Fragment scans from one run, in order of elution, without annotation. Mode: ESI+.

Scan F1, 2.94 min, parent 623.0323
- MAJOR (> 50 %): 540.008, 623.033
- MODERATE (10–50 %): 393.971, 475.994, 477.988, 558.016

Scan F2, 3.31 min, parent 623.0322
- MAJOR (> 50 %): 540.006, 623.030
- MODERATE (10–50 %): 477.991

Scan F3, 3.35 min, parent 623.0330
- MAJOR (> 50 %): 540.005, 623.031
- MODERATE (10–50 %): 393.971

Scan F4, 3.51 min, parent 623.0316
- MAJOR (> 50 %): 540.006, 623.033
- MODERATE (10–50 %): 475.994, 477.990, 558.015

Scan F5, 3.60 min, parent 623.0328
- MAJOR (> 50 %): 540.006, 623.031
- MODERATE (10–50 %): 393.972, 477.987

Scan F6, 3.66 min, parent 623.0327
- MAJOR (> 50 %): 540.008, 623.033
- MODERATE (10–50 %): 393.971, 475.995, 477.992, 558.017

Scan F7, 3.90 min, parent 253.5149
- MAJOR (> 50 %): 110.072
- MODERATE (10–50 %): 253.514
- MINOR (≤ 10 %): 98.072, 127.098

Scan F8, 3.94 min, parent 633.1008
- MAJOR (> 50 %): 316.054, 318.052
- MODERATE (10–50 %): 214.970, 216.968, 256.981, 258.979, 274.007, 276.005, 317.058, 633.099

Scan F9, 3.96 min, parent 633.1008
- MAJOR (> 50 %): 316.055, 318.053
- MODERATE (10–50 %): 214.971, 216.968, 256.981, 258.979, 274.008, 276.005, 317.057, 633.100

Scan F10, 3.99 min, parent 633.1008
- MAJOR (> 50 %): 316.054, 318.052
- MODERATE (10–50 %): 214.970, 216.968, 256.981, 258.979, 274.007, 276.006, 317.057, 633.099

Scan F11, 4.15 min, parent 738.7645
- MAJOR (> 50 %): 380.877
- MODERATE (10–50 %): 378.879, 382.875
- MINOR (≤ 10 %): 379.882, 381.880, 383.878

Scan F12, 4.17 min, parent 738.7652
- MAJOR (> 50 %): 380.877
- MODERATE (10–50 %): 378.879, 382.875
- MINOR (≤ 10 %): 294.880, 379.883, 381.881, 383.877

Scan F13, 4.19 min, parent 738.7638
- MAJOR (> 50 %): 380.877
- MODERATE (10–50 %): 378.879, 382.875
- MINOR (≤ 10 %): 216.968, 292.882, 294.878, 379.882, 381.880, 383.878

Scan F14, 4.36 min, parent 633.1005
- MAJOR (> 50 %): 316.054, 318.052
- MODERATE (10–50 %): 214.971, 216.968, 256.981, 258.979, 317.058, 319.056, 633.099
- MINOR (≤ 10 %): 210.976

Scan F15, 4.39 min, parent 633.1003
- MAJOR (> 50 %): 316.054, 318.052
- MODERATE (10–50 %): 214.970, 216.968, 256.981, 258.979, 317.058, 319.056, 633.099
- MINOR (≤ 10 %): 210.975

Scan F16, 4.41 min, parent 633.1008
- MAJOR (> 50 %): 316.054, 318.052
- MODERATE (10–50 %): 214.970, 216.968, 256.981, 258.979, 317.058, 319.056, 633.099
- MINOR (≤ 10 %): 210.975

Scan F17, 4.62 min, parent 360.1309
- MAJOR (> 50 %): 167.092
- MODERATE (10–50 %): 124.087, 194.045
- MINOR (≤ 10 %): 96.056, 110.071, 168.096, 176.035

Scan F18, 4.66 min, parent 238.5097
- MAJOR (> 50 %): 98.072, 110.072, 127.098
- MODERATE (10–50 %): 146.060, 151.050, 153.078, 179.045, 201.982, 225.986, 227.984

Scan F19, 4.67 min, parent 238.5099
- MAJOR (> 50 %): 98.072, 110.072
- MODERATE (10–50 %): 97.064, 127.098, 146.060, 147.068, 201.983, 225.987, 227.985
- MINOR (≤ 10 %): 179.045

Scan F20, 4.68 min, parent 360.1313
- MAJOR (> 50 %): 167.093
- MODERATE (10–50 %): 124.087, 194.045
- MINOR (≤ 10 %): 96.057, 110.072, 116.071, 120.081, 168.095, 195.049, 294.879

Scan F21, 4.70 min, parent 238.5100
- MAJOR (> 50 %): 98.072, 110.071, 127.098
- MODERATE (10–50 %): 146.060, 201.983, 225.986, 227.984
- MINOR (≤ 10 %): 97.064, 147.068, 153.077

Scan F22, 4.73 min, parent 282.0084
- MAJOR (> 50 %): 110.072, 259.004
- MODERATE (10–50 %): 258.006, 260.004
- MINOR (≤ 10 %): 96.056, 98.072, 109.064, 153.077, 167.092, 282.006

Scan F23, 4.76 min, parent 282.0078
- MAJOR (> 50 %): 110.072, 258.006, 259.005, 260.004
- MINOR (≤ 10 %): 97.064, 98.072, 109.064, 111.075, 153.077, 282.009

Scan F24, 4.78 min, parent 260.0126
- MAJOR (> 50 %): 110.072
- MODERATE (10–50 %): 260.013
- MINOR (≤ 10 %): 93.045, 96.056, 97.064, 98.072, 109.064, 111.074, 127.098, 153.077

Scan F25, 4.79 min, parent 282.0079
- MAJOR (> 50 %): 110.072, 259.005
- MODERATE (10–50 %): 109.064, 258.005, 260.003
- MINOR (≤ 10 %): 97.064, 98.071, 111.075, 153.077, 282.008

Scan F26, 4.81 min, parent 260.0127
- MAJOR (> 50 %): 110.071
- MODERATE (10–50 %): 260.012
- MINOR (≤ 10 %): 83.061, 96.056, 97.064, 98.072, 109.064, 111.074, 127.098, 153.077

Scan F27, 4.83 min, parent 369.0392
- MAJOR (> 50 %): 95.061, 367.040, 369.038
- MODERATE (10–50 %): 112.087, 138.066, 184.960, 186.958
- MINOR (≤ 10 %): 82.053, 96.064, 165.077

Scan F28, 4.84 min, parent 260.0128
- MAJOR (> 50 %): 110.072
- MODERATE (10–50 %): 260.012
- MINOR (≤ 10 %): 83.061, 96.056, 97.064, 98.072, 109.064, 111.075, 127.098, 153.077

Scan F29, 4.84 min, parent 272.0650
- MAJOR (> 50 %): 134.073, 212.991, 214.989, 272.064
- MODERATE (10–50 %): 114.066, 119.049
- MINOR (≤ 10 %): 135.076, 160.076, 197.967, 213.994

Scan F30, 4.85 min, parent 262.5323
- MAJOR (> 50 %): 110.072
- MODERATE (10–50 %): 260.012, 261.011
- MINOR (≤ 10 %): 96.056, 97.063, 98.071, 109.064, 111.075, 127.098, 153.077

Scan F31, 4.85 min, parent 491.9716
- MAJOR (> 50 %): 167.093
- MODERATE (10–50 %): 124.087, 489.972, 491.970
- MINOR (≤ 10 %): 96.056, 110.072, 152.055, 168.095, 410.974, 412.972

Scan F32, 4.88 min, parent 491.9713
- MAJOR (> 50 %): 167.093
- MODERATE (10–50 %): 124.087, 489.973, 491.970
- MINOR (≤ 10 %): 96.056, 110.072, 152.057, 168.095, 410.974, 412.971

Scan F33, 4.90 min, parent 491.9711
- MAJOR (> 50 %): 167.093
- MODERATE (10–50 %): 124.087, 489.972, 491.970
- MINOR (≤ 10 %): 96.056, 110.072, 168.096, 408.977, 410.974, 412.973

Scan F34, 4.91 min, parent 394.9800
- MAJOR (> 50 %): 394.980
- MODERATE (10–50 %): 100.076, 392.981
- MINOR (≤ 10 %): 278.884

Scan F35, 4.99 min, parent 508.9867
- MAJOR (> 50 %): 124.087
- MODERATE (10–50 %): 96.056, 110.072, 141.114, 211.119, 294.879, 506.987, 508.986
- MINOR (≤ 10 %): 151.098, 167.093

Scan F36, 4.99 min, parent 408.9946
- MAJOR (> 50 %): 408.995
- MODERATE (10–50 %): 406.997
- MINOR (≤ 10 %): 72.082, 86.097, 122.071, 278.883

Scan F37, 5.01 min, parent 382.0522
- MAJOR (> 50 %): 110.072
- MODERATE (10–50 %): 382.051
- MINOR (≤ 10 %): 95.061, 98.072, 111.074, 138.066, 198.975, 200.973, 365.954

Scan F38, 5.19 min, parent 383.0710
- MAJOR (> 50 %): 110.072
- MODERATE (10–50 %): 383.071
- MINOR (≤ 10 %): 95.061, 98.072, 111.074, 198.975, 200.974

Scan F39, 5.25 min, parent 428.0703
- MAJOR (> 50 %): 122.071
- MODERATE (10–50 %): 124.051, 394.050, 396.044
- MINOR (≤ 10 %): 110.071, 123.074, 140.082, 397.048, 398.028, 412.061

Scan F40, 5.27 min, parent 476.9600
- MAJOR (> 50 %): 95.061, 138.066, 476.959
- MODERATE (10–50 %): 112.087, 165.077, 294.879, 474.961
- MINOR (≤ 10 %): 292.881, 296.877, 458.948

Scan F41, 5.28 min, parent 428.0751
- MAJOR (> 50 %): 122.071
- MODERATE (10–50 %): 124.051, 394.051, 396.049
- MINOR (≤ 10 %): 110.072, 123.074, 140.082, 398.029, 412.060, 428.074

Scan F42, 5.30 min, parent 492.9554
- MAJOR (> 50 %): 167.092
- MODERATE (10–50 %): 96.056, 124.087, 490.956, 492.954
- MINOR (≤ 10 %): 110.071, 125.089, 168.095, 449.089, 491.080

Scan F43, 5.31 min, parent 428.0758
- MAJOR (> 50 %): 122.071
- MODERATE (10–50 %): 110.071, 124.050, 394.051, 396.049
- MINOR (≤ 10 %): 123.074, 397.052, 398.030, 412.062, 428.074

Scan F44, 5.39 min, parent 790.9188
- MAJOR (> 50 %): 395.963
- MODERATE (10–50 %): 393.965, 396.966, 397.961, 790.918
- MINOR (≤ 10 %): 292.882, 294.878, 336.889, 394.969, 788.920

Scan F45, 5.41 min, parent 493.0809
- MAJOR (> 50 %): 110.072
- MODERATE (10–50 %): 278.082, 294.076, 308.092, 388.018, 390.016, 447.092, 449.090, 491.082, 493.080

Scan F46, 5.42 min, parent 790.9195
- MAJOR (> 50 %): 395.963
- MODERATE (10–50 %): 336.890, 393.965, 396.967, 397.962
- MINOR (≤ 10 %): 294.879, 338.890, 394.968, 788.921, 790.919

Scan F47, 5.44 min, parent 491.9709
- MAJOR (> 50 %): 110.072
- MODERATE (10–50 %): 489.972, 491.970
- MINOR (≤ 10 %): 111.074, 153.077, 278.081, 388.018, 390.017, 447.092, 449.090

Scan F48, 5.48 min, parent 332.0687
- MAJOR (> 50 %): 228.986, 230.984, 330.071, 332.068
- MODERATE (10–50 %): 210.976, 212.974, 270.997, 272.995
- MINOR (≤ 10 %): 229.990, 231.988

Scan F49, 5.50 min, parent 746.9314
- MAJOR (> 50 %): 351.973
- MODERATE (10–50 %): 292.900, 349.975, 352.976, 353.971
- MINOR (≤ 10 %): 290.901, 294.897, 350.978, 354.974

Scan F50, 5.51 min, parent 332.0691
- MAJOR (> 50 %): 228.986, 230.984, 330.070, 332.068
- MODERATE (10–50 %): 122.072, 210.975, 212.973, 231.988, 270.996, 272.994

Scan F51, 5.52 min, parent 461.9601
- MAJOR (> 50 %): 110.072
- MODERATE (10–50 %): 459.962, 461.960
- MINOR (≤ 10 %): 98.071, 111.074, 127.098

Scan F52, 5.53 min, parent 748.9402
- MAJOR (> 50 %): 351.973
- MODERATE (10–50 %): 292.899, 349.975, 352.976, 353.971
- MINOR (≤ 10 %): 290.901, 294.898, 350.978, 354.975

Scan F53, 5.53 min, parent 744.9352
- MAJOR (> 50 %): 349.975, 351.973
- MODERATE (10–50 %): 290.902, 292.900, 350.979, 353.971
- MINOR (≤ 10 %): 294.898, 352.977

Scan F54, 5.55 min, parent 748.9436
- MAJOR (> 50 %): 351.973
- MODERATE (10–50 %): 292.900, 349.975, 352.977, 353.971
- MINOR (≤ 10 %): 290.902, 294.898, 350.979, 354.975

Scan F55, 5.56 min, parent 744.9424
- MAJOR (> 50 %): 349.975, 351.973
- MODERATE (10–50 %): 290.902, 292.900, 350.979, 352.977, 353.971
- MINOR (≤ 10 %): 294.899

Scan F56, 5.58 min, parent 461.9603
- MAJOR (> 50 %): 110.072
- MODERATE (10–50 %): 459.961, 461.959
- MINOR (≤ 10 %): 98.072, 111.075, 127.098

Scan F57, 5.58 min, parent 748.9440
- MAJOR (> 50 %): 351.973
- MODERATE (10–50 %): 292.899, 349.975, 352.976, 353.971
- MINOR (≤ 10 %): 290.901, 294.898, 350.978, 354.975

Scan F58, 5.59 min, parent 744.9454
- MAJOR (> 50 %): 349.975, 351.973
- MODERATE (10–50 %): 290.901, 292.899, 350.978, 352.976, 353.971
- MINOR (≤ 10 %): 294.898

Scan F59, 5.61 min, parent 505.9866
- MAJOR (> 50 %): 124.087, 505.985
- MODERATE (10–50 %): 96.056, 97.064, 110.072, 141.114, 167.093, 503.988
- MINOR (≤ 10 %): 125.090, 294.880

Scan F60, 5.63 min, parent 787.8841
- MAJOR (> 50 %): 351.973
- MODERATE (10–50 %): 349.975, 352.977, 353.971
- MINOR (≤ 10 %): 290.902, 292.900, 294.898, 350.978, 354.975

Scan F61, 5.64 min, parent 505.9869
- MAJOR (> 50 %): 124.087, 505.987
- MODERATE (10–50 %): 96.056, 97.064, 110.072, 141.114, 167.093, 503.989
- MINOR (≤ 10 %): 122.072, 294.880

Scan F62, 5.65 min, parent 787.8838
- MAJOR (> 50 %): 351.973
- MODERATE (10–50 %): 349.975, 352.977, 353.971
- MINOR (≤ 10 %): 290.902, 292.900, 294.898, 350.978, 354.975

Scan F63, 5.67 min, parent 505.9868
- MAJOR (> 50 %): 124.087, 505.986
- MODERATE (10–50 %): 96.056, 97.064, 110.072, 141.114, 167.093, 503.988
- MINOR (≤ 10 %): 122.072, 294.879

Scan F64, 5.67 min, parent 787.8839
- MAJOR (> 50 %): 351.973
- MODERATE (10–50 %): 349.975, 352.977, 353.971
- MINOR (≤ 10 %): 290.902, 292.900, 294.898, 350.979, 354.975

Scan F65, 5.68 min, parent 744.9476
- MAJOR (> 50 %): 349.975, 351.973
- MODERATE (10–50 %): 290.902, 292.900, 350.979, 352.977, 353.971
- MINOR (≤ 10 %): 294.898

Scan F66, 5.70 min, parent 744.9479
- MAJOR (> 50 %): 349.975, 351.973
- MODERATE (10–50 %): 290.901, 292.900, 350.978, 352.976, 353.971
- MINOR (≤ 10 %): 294.897

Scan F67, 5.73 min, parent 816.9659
- MAJOR (> 50 %): 381.056, 383.054
- MODERATE (10–50 %): 138.066, 382.059, 384.057
- MINOR (≤ 10 %): 95.061, 112.087, 198.976, 200.972, 351.974

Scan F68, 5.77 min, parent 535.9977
- MAJOR (> 50 %): 122.072
- MODERATE (10–50 %): 110.072, 124.051, 503.971, 505.968
- MINOR (≤ 10 %): 80.050, 123.075, 501.971, 504.970

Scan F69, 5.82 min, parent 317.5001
- MAJOR (> 50 %): 134.060, 149.083, 228.002, 230.000
- MODERATE (10–50 %): 229.005, 278.883
- MINOR (≤ 10 %): 148.076, 150.086, 203.994, 231.004

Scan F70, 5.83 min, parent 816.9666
- MAJOR (> 50 %): 381.056, 383.054
- MODERATE (10–50 %): 138.066, 382.059, 384.057
- MINOR (≤ 10 %): 95.061, 112.087, 198.975, 200.973, 351.974

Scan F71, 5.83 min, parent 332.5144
- MAJOR (> 50 %): 134.060, 149.083, 228.002, 230.000
- MODERATE (10–50 %): 197.967, 199.965, 205.019, 276.886, 278.884, 280.881

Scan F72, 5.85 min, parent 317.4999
- MAJOR (> 50 %): 134.060, 149.083, 228.001, 229.999
- MODERATE (10–50 %): 72.081, 148.075
- MINOR (≤ 10 %): 150.086, 203.993, 229.005, 278.884

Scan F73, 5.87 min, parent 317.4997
- MAJOR (> 50 %): 134.060, 149.083, 228.002, 229.999
- MODERATE (10–50 %): 150.087, 203.993, 278.884
- MINOR (≤ 10 %): 72.081, 148.076, 229.005

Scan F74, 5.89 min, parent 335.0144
- MAJOR (> 50 %): 134.060, 149.084, 228.002, 230.000
- MODERATE (10–50 %): 197.968, 199.966, 205.019, 206.018, 278.884, 280.882

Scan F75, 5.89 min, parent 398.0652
- MAJOR (> 50 %): 110.072
- MODERATE (10–50 %): 396.067, 398.065
- MINOR (≤ 10 %): 98.072, 111.074, 127.098, 153.077

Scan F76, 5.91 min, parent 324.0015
- MAJOR (> 50 %): 134.060, 149.084, 228.002, 230.000
- MODERATE (10–50 %): 167.093, 197.968, 198.011, 199.966, 276.887, 278.884

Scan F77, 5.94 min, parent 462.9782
- MAJOR (> 50 %): 110.072
- MODERATE (10–50 %): 460.979, 462.979
- MINOR (≤ 10 %): 95.061, 98.071, 111.075, 122.071, 138.067, 278.883, 280.882

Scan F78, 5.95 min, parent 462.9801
- MAJOR (> 50 %): 110.072
- MODERATE (10–50 %): 460.980, 462.980
- MINOR (≤ 10 %): 95.061, 98.072, 111.074, 122.071, 138.067, 278.883, 280.882

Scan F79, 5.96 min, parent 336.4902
- MAJOR (> 50 %): 149.084, 230.000
- MODERATE (10–50 %): 134.060, 150.087, 199.966, 206.018, 228.002, 231.004, 278.884, 280.882

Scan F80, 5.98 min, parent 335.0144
- MAJOR (> 50 %): 149.083, 228.002, 230.000
- MODERATE (10–50 %): 134.060, 197.968, 199.966, 205.019, 206.018, 278.884, 280.882

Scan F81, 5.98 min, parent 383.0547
- MAJOR (> 50 %): 95.061, 381.056, 383.054
- MODERATE (10–50 %): 112.087, 138.066, 198.976, 200.973, 292.881, 294.879, 296.877

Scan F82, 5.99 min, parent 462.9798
- MAJOR (> 50 %): 110.072
- MODERATE (10–50 %): 460.981, 462.980
- MINOR (≤ 10 %): 95.061, 98.072, 111.074, 122.071, 138.066, 278.883, 280.882

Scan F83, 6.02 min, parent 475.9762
- MAJOR (> 50 %): 110.072, 475.976
- MODERATE (10–50 %): 124.087, 153.077, 276.886, 278.884, 280.882, 473.978
- MINOR (≤ 10 %): 182.944, 294.879

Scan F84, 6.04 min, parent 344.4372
- MAJOR (> 50 %): 307.911
- MODERATE (10–50 %): 147.068, 148.075, 211.971, 213.969, 226.994, 228.992, 305.912, 309.908
- MINOR (≤ 10 %): 342.025

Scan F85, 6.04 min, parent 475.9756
- MAJOR (> 50 %): 110.071, 475.975
- MODERATE (10–50 %): 153.077, 276.886, 278.884, 280.881, 473.977
- MINOR (≤ 10 %): 111.075, 124.087, 182.944

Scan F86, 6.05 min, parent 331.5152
- MAJOR (> 50 %): 149.084, 228.002, 230.000
- MODERATE (10–50 %): 122.072, 134.060, 197.968, 205.019, 218.009, 276.886, 278.884

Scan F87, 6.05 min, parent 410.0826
- MAJOR (> 50 %): 124.087, 410.082
- MODERATE (10–50 %): 96.056, 110.071, 141.113, 167.093
- MINOR (≤ 10 %): 97.064, 125.090, 198.975, 200.973

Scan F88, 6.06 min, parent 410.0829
- MAJOR (> 50 %): 124.087, 410.082
- MODERATE (10–50 %): 96.056, 110.072, 141.113, 167.093
- MINOR (≤ 10 %): 97.064, 125.090, 198.975, 200.973

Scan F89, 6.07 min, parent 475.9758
- MAJOR (> 50 %): 110.071, 475.975
- MODERATE (10–50 %): 153.077, 276.886, 278.884, 280.881, 473.977
- MINOR (≤ 10 %): 111.074, 182.944, 184.942

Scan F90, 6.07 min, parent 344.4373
- MAJOR (> 50 %): 305.913, 307.911
- MODERATE (10–50 %): 147.068, 148.076, 211.971, 213.969, 226.994, 228.992, 278.884, 309.909

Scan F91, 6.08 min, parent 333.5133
- MAJOR (> 50 %): 134.060, 149.084, 228.002, 230.000
- MODERATE (10–50 %): 197.968, 205.019, 276.886, 278.884, 280.882, 303.134

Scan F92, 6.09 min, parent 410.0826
- MAJOR (> 50 %): 124.087, 410.082
- MODERATE (10–50 %): 96.056, 97.064, 110.072, 141.114, 167.093
- MINOR (≤ 10 %): 125.090, 198.975, 200.973

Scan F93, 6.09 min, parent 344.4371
- MAJOR (> 50 %): 307.910
- MODERATE (10–50 %): 147.068, 148.076, 211.971, 213.969, 226.994, 228.992, 278.884, 305.912, 309.908

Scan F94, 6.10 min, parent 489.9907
- MAJOR (> 50 %): 124.087, 167.093, 278.884, 489.990
- MODERATE (10–50 %): 96.056, 110.072, 124.051, 276.886, 280.882, 487.992

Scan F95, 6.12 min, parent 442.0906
- MAJOR (> 50 %): 122.071
- MODERATE (10–50 %): 124.051, 408.067, 410.063
- MINOR (≤ 10 %): 80.050, 110.071, 123.074, 140.082, 294.879, 412.045

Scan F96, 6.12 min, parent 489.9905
- MAJOR (> 50 %): 124.087, 167.093, 489.990
- MODERATE (10–50 %): 96.056, 110.071, 124.050, 276.886, 278.884, 280.882, 487.992

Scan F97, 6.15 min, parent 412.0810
- MAJOR (> 50 %): 124.087, 410.082, 412.080
- MODERATE (10–50 %): 96.056, 97.063, 110.071, 141.113, 167.093
- MINOR (≤ 10 %): 125.090, 200.973

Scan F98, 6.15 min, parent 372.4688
- MAJOR (> 50 %): 205.019, 307.910, 309.908
- MODERATE (10–50 %): 204.020, 206.018, 226.994, 228.992, 278.884, 305.912, 337.958

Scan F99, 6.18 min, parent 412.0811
- MAJOR (> 50 %): 124.087, 410.082, 412.080
- MODERATE (10–50 %): 96.056, 110.072, 141.114, 167.092
- MINOR (≤ 10 %): 97.064, 125.090, 198.975

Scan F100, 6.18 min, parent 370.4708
- MAJOR (> 50 %): 205.019, 305.913, 307.910
- MODERATE (10–50 %): 204.020, 211.971, 226.994, 228.992, 278.884, 309.908, 337.957

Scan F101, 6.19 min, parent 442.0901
- MAJOR (> 50 %): 122.071, 124.051
- MODERATE (10–50 %): 294.879, 408.067, 410.056, 412.044
- MINOR (≤ 10 %): 110.071, 123.074, 296.877, 426.078

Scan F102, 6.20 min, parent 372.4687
- MAJOR (> 50 %): 205.019, 305.912, 307.910
- MODERATE (10–50 %): 204.020, 211.971, 226.994, 228.992, 278.884, 309.909, 337.958

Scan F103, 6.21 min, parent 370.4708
- MAJOR (> 50 %): 205.019, 305.912, 307.910
- MODERATE (10–50 %): 204.020, 211.970, 226.994, 228.992, 278.884, 309.908, 337.957

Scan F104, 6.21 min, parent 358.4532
- MAJOR (> 50 %): 305.913, 307.911, 309.909
- MODERATE (10–50 %): 147.068, 148.075, 191.003, 211.970, 213.969, 226.994, 228.992

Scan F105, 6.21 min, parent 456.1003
- MAJOR (> 50 %): 136.087
- MODERATE (10–50 %): 94.066, 124.087, 138.066, 422.083, 424.078, 426.060
- MINOR (≤ 10 %): 137.090, 423.085, 425.082

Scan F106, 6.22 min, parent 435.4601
- MAJOR (> 50 %): 110.072, 294.879
- MODERATE (10–50 %): 98.072, 292.881, 296.876
- MINOR (≤ 10 %): 127.098, 240.974, 291.855, 306.879, 435.460

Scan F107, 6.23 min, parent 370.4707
- MAJOR (> 50 %): 205.019, 305.913, 307.910
- MODERATE (10–50 %): 204.020, 211.971, 226.994, 228.992, 278.884, 309.908, 337.958

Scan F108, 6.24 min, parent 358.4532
- MAJOR (> 50 %): 307.911
- MODERATE (10–50 %): 147.068, 191.003, 211.971, 213.969, 226.994, 228.992, 278.884, 305.913, 309.909

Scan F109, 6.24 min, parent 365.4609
- MAJOR (> 50 %): 307.911
- MODERATE (10–50 %): 198.011, 211.970, 213.969, 226.994, 228.993, 278.884, 305.913, 309.909, 323.942

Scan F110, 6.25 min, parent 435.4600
- MAJOR (> 50 %): 110.072, 294.879
- MODERATE (10–50 %): 98.072, 292.881, 296.877
- MINOR (≤ 10 %): 127.098, 240.973, 291.855, 418.949, 435.460

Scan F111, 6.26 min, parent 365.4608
- MAJOR (> 50 %): 307.911
- MODERATE (10–50 %): 147.068, 198.011, 211.971, 213.969, 226.994, 228.992, 278.884, 305.913, 309.909

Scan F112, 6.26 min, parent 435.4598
- MAJOR (> 50 %): 110.072, 294.879
- MODERATE (10–50 %): 98.072, 292.881, 296.877
- MINOR (≤ 10 %): 127.098, 291.856, 332.859, 418.948, 435.459

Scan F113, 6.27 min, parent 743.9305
- MAJOR (> 50 %): 100.076, 406.980, 743.930
- MODERATE (10–50 %): 128.095, 335.959, 337.958, 339.956, 404.983, 408.977, 741.933

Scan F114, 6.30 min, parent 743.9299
- MAJOR (> 50 %): 100.076, 337.958, 406.980, 743.930
- MODERATE (10–50 %): 128.095, 335.960, 339.957, 404.982, 408.978, 741.932

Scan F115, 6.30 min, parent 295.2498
- MAJOR (> 50 %): 295.250
- MODERATE (10–50 %): 126.103
- MINOR (≤ 10 %): 81.071, 139.112, 293.295

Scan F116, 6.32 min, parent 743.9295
- MAJOR (> 50 %): 100.076, 337.957, 406.979, 743.930
- MODERATE (10–50 %): 128.095, 335.960, 339.955, 404.982, 408.977, 741.931

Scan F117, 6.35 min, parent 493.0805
- MAJOR (> 50 %): 357.000, 358.998, 447.092, 449.090
- MODERATE (10–50 %): 358.002, 360.002, 388.019, 390.017, 491.082, 493.080

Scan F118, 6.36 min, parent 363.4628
- MAJOR (> 50 %): 305.913, 307.911
- MODERATE (10–50 %): 147.068, 197.012, 198.012, 211.971, 226.994, 228.992, 278.885, 309.908

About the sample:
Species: Pseudoceratina (sponge)
Study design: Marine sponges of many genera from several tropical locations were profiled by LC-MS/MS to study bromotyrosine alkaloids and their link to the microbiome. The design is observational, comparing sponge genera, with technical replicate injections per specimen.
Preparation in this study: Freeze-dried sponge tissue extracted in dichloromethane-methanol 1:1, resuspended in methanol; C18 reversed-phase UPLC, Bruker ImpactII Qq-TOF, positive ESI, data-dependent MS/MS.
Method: C18 reversed phase, positive ESI, Bruker ImpactII Qq-TOF
Extract: dichloromethane-methanol (1:1)
Material: frozen sponge tissue
Title: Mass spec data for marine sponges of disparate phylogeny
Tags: Marine sponge, Natural products
MassIVE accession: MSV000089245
